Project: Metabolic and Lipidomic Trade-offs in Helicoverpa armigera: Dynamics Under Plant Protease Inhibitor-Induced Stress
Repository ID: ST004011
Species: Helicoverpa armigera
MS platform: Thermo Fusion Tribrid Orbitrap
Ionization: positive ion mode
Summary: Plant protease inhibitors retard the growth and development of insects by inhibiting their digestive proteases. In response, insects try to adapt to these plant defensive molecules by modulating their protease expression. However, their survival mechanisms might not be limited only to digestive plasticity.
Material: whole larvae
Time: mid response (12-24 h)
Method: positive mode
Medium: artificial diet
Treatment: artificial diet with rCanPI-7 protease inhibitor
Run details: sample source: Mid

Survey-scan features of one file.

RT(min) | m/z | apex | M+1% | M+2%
2.99 | 496.320 | 6.8e5 | 32 | -
2.99 | 496.309 | 3.2e5 | 28 | -
2.99 | 765.983 | 2.7e5 | 100 | -
2.99 | 1017.583 | 1.5e5 | - | -
2.99 | 313.271 | 1.4e5 | - | -
2.99 | 576.276 | 1.2e5 | - | -
2.99 | 580.289 | 9.1e4 | - | -
2.99 | 303.214 | 8.3e4 | - | -
2.99 | 518.341 | 8.1e4 | - | -
2.99 | 722.279 | 7.9e4 | 52 | -
2.99 | 1105.634 | 6.2e4 | 71 | -
2.99 | 518.337 | 5.8e4 | - | -
2.99 | 356.335 | 5.5e4 | - | -
2.99 | 603.295 | 5.4e4 | - | -
2.99 | 1004.605 | 4.7e4 | - | -
2.99 | 269.209 | 4.4e4 | - | -
2.99 | 445.245 | 4.2e4 | - | -
3.02 | 586.305 | 8.7e5 | 27 | 6
3.02 | 496.360 | 4.7e5 | - | -
3.02 | 654.292 | 2.2e5 | 25 | -
3.02 | 496.376 | 1.3e5 | - | -
3.02 | 476.272 | 9.6e4 | - | -
3.02 | 1081.635 | 9.5e4 | 70 | -
3.02 | 356.363 | 9.0e4 | - | -
3.02 | 790.266 | 8.9e4 | - | -
3.02 | 648.276 | 6.0e4 | - | -
3.05 | 539.237 | 9.8e4 | - | -
3.05 | 414.319 | 7.0e4 | - | -
3.05 | 325.196 | 4.8e4 | - | -
3.05 | 640.474 | 4.6e4 | - | -
3.07 | 1002.598 | 9.5e4 | 49 | -
3.07 | 399.356 | 7.4e4 | - | -
3.07 | 852.682 | 6.2e4 | - | -
3.07 | 501.282 | 5.6e4 | - | -
3.07 | 298.345 | 5.5e4 | - | -
3.07 | 902.615 | 5.3e4 | - | -
3.07 | 378.332 | 5.0e4 | - | -
3.07 | 784.609 | 4.7e4 | - | -
3.10 | 402.355 | 1.2e5 | - | -
3.10 | 370.293 | 8.9e4 | - | -
3.10 | 372.345 | 5.6e4 | - | -
3.10 | 422.408 | 4.7e4 | - | -
3.10 | 577.363 | 4.2e4 | - | -
3.13 | 523.264 | 1.6e5 | - | -
3.13 | 351.248 | 1.2e5 | - | -
3.13 | 427.198 | 8.7e4 | - | -
3.13 | 288.920 | 8.1e4 | - | -
3.13 | 529.324 | 7.1e4 | - | -
3.13 | 776.568 | 5.5e4 | - | -
3.13 | 702.532 | 4.9e4 | - | -
3.16 | 507.268 | 7.4e5 | 34 | -
3.16 | 523.242 | 3.8e5 | 31 | 9
3.16 | 530.344 | 3.4e5 | 31 | -
3.16 | 373.190 | 2.4e5 | 40 | -
3.16 | 429.267 | 2.2e5 | 23 | -
3.16 | 399.269 | 1.8e5 | - | -
3.16 | 401.227 | 1.6e5 | - | -
3.16 | 497.253 | 7.0e4 | - | -
3.16 | 423.259 | 6.8e4 | - | -
3.16 | 526.428 | 4.6e4 | - | -
3.16 | 375.248 | 4.2e4 | - | -
3.19 | 407.285 | 1.0e6 | 29 | 4
3.19 | 342.371 | 4.1e5 | - | -
3.19 | 405.216 | 2.2e5 | 29 | -
3.19 | 600.465 | 1.8e5 | - | -
3.22 | 840.567 | 5.3e5 | 56 | -
3.22 | 828.533 | 3.9e5 | 44 | -
3.22 | 825.992 | 1.8e5 | 92 | -
3.22 | 844.529 | 1.3e5 | - | -
3.22 | 1044.609 | 1.3e5 | - | -
3.22 | 846.544 | 1.3e5 | 49 | -
3.22 | 263.177 | 9.3e4 | - | -
3.25 | 522.322 | 1.1e6 | 24 | -
3.25 | 791.998 | 5.4e5 | 113 | -
3.25 | 1133.665 | 5.2e5 | 59 | -
3.25 | 928.630 | 4.3e5 | 45 | -
3.25 | 838.999 | 3.9e5 | 151 | -
3.25 | 1081.652 | 3.8e5 | 90 | -
3.25 | 1063.664 | 3.2e5 | 91 | -
3.25 | 1100.173 | 3.1e5 | - | -
3.25 | 999.635 | 3.1e5 | 80 | -
3.25 | 830.549 | 3.1e5 | 45 | -
3.25 | 541.324 | 3.0e5 | 51 | -
3.25 | 496.358 | 2.7e5 | - | -
3.25 | 606.304 | 2.2e5 | - | -
3.25 | 522.272 | 1.6e5 | - | -
3.25 | 544.835 | 1.4e5 | - | -
3.25 | 732.542 | 1.2e5 | - | -
3.28 | 523.331 | 1.0e6 | - | -
3.28 | 1066.180 | 1.0e6 | 29 | -
3.28 | 1054.684 | 4.9e5 | 124 | -
3.28 | 1052.670 | 4.0e5 | 132 | -
3.28 | 328.319 | 3.5e5 | 36 | -
3.28 | 556.438 | 3.0e5 | - | -
3.28 | 518.830 | 2.5e5 | - | -
3.28 | 525.910 | 2.5e5 | - | -
3.28 | 344.313 | 2.5e5 | - | -
3.28 | 1021.615 | 2.0e5 | - | -
3.28 | 877.695 | 1.9e5 | 55 | -
3.28 | 784.484 | 1.8e5 | - | -
3.28 | 667.509 | 1.7e5 | - | -
3.28 | 1052.639 | 1.7e5 | - | -
3.28 | 801.998 | 1.6e5 | - | -
3.28 | 1096.663 | 1.6e5 | - | -
3.28 | 1089.640 | 1.5e5 | 119 | -
3.28 | 1042.178 | 1.5e5 | - | -
3.28 | 677.457 | 1.3e5 | - | -
3.28 | 992.669 | 1.3e5 | - | -
3.28 | 1100.676 | 1.2e5 | - | -
3.28 | 1123.635 | 9.1e4 | - | -
3.31 | 975.634 | 8.9e5 | 45 | 14
3.31 | 522.316 | 7.2e5 | 37 | -
3.31 | 1055.646 | 6.4e5 | 87 | -
3.31 | 522.402 | 3.9e5 | - | -
3.31 | 522.309 | 3.7e5 | - | -
3.31 | 997.616 | 3.1e5 | 62 | -
3.31 | 522.413 | 3.1e5 | - | -
3.31 | 353.350 | 2.5e5 | - | -
3.31 | 1042.145 | 1.8e5 | 120 | -
3.31 | 480.322 | 1.8e5 | - | -
3.31 | 1031.646 | 1.7e5 | 127 | -
3.31 | 688.516 | 1.4e5 | - | -
3.31 | 566.390 | 1.2e5 | - | -
3.31 | 791.965 | 1.0e5 | - | -
3.31 | 656.469 | 9.6e4 | - | -
3.31 | 353.193 | 7.3e4 | - | -
3.34 | 1024.134 | 3.3e5 | - | -
3.34 | 794.974 | 2.7e5 | - | -
3.34 | 293.245 | 2.4e5 | - | -
3.34 | 933.588 | 1.1e5 | - | -
3.37 | 1044.656 | 5.2e5 | 170 | -
3.37 | 1034.623 | 2.2e5 | 126 | -
3.37 | 644.490 | 1.8e5 | - | -
3.37 | 1034.164 | 1.6e5 | - | -
3.37 | 522.423 | 1.6e5 | - | -
3.37 | 522.436 | 1.6e5 | - | -
3.37 | 1053.141 | 1.5e5 | - | -
3.37 | 557.441 | 9.1e4 | - | -
3.37 | 1034.668 | 8.2e4 | - | -
3.37 | 504.351 | 5.7e4 | - | -
3.40 | 312.324 | 3.1e5 | - | -
3.40 | 783.983 | 2.2e5 | 65 | -
3.40 | 981.585 | 2.2e5 | 54 | -
3.40 | 518.262 | 1.4e5 | - | -
3.40 | 1087.165 | 1.1e5 | - | -
3.40 | 1020.690 | 9.6e4 | - | -
3.40 | 513.414 | 8.8e4 | - | -
3.40 | 508.337 | 8.5e4 | - | -
3.43 | 1046.115 | 2.1e5 | - | -
3.43 | 680.308 | 2.0e5 | - | -
3.43 | 1011.124 | 1.7e5 | - | -
3.43 | 844.598 | 1.6e5 | 62 | -
3.43 | 358.329 | 9.7e4 | - | -
3.43 | 1003.567 | 9.4e4 | - | -
3.43 | 1113.601 | 7.5e4 | - | -
3.43 | 398.230 | 5.4e4 | - | -
3.46 | 1045.615 | 8.0e5 | 63 | 22
3.46 | 468.386 | 2.8e5 | - | -
3.46 | 795.476 | 1.7e5 | 66 | -
3.46 | 829.469 | 1.1e5 | - | -
3.46 | 280.653 | 7.1e4 | - | -
3.46 | 347.332 | 6.1e4 | - | -
3.49 | 524.268 | 4.4e5 | - | -
3.49 | 344.350 | 2.0e5 | 28 | -
3.49 | 543.322 | 1.1e5 | - | -
3.49 | 520.326 | 7.8e4 | - | -
3.49 | 1025.548 | 6.8e4 | - | -
3.49 | 388.339 | 5.8e4 | - | -
3.52 | 444.365 | 7.3e5 | 27 | 5
3.52 | 424.360 | 2.3e5 | - | -
3.52 | 870.614 | 1.2e5 | - | -
3.52 | 586.306 | 1.2e5 | - | -
3.52 | 426.338 | 1.0e5 | - | -
3.52 | 562.315 | 9.6e4 | - | -
3.52 | 912.599 | 5.4e4 | - | -
3.55 | 331.222 | 7.4e5 | 21 | -
3.55 | 954.646 | 3.5e5 | 50 | -
3.55 | 346.329 | 2.1e5 | - | -
3.55 | 522.309 | 1.7e5 | - | -
3.55 | 347.196 | 1.2e5 | - | -
3.55 | 456.376 | 6.7e4 | - | -
3.55 | 259.204 | 4.8e4 | - | -
3.58 | 354.298 | 2.3e5 | 28 | -
3.58 | 455.283 | 1.9e5 | 35 | -
3.58 | 449.275 | 1.2e5 | - | -
3.58 | 826.517 | 1.0e5 | 53 | -
3.58 | 844.528 | 8.8e4 | - | -
3.58 | 522.228 | 6.6e4 | - | -
3.58 | 900.729 | 6.3e4 | - | -
3.58 | 334.301 | 5.8e4 | - | -
3.61 | 512.411 | 2.8e5 | - | -
3.61 | 910.635 | 1.5e5 | 59 | -
3.61 | 1002.599 | 1.4e5 | 50 | -
3.61 | 980.616 | 1.4e5 | 71 | 41
3.61 | 828.967 | 1.2e5 | - | -
3.61 | 890.617 | 1.1e5 | 59 | -
3.61 | 786.473 | 1.0e5 | 90 | -
3.61 | 742.278 | 8.9e4 | - | -
3.61 | 1026.123 | 7.0e4 | 108 | -
3.61 | 934.581 | 5.1e4 | - | -
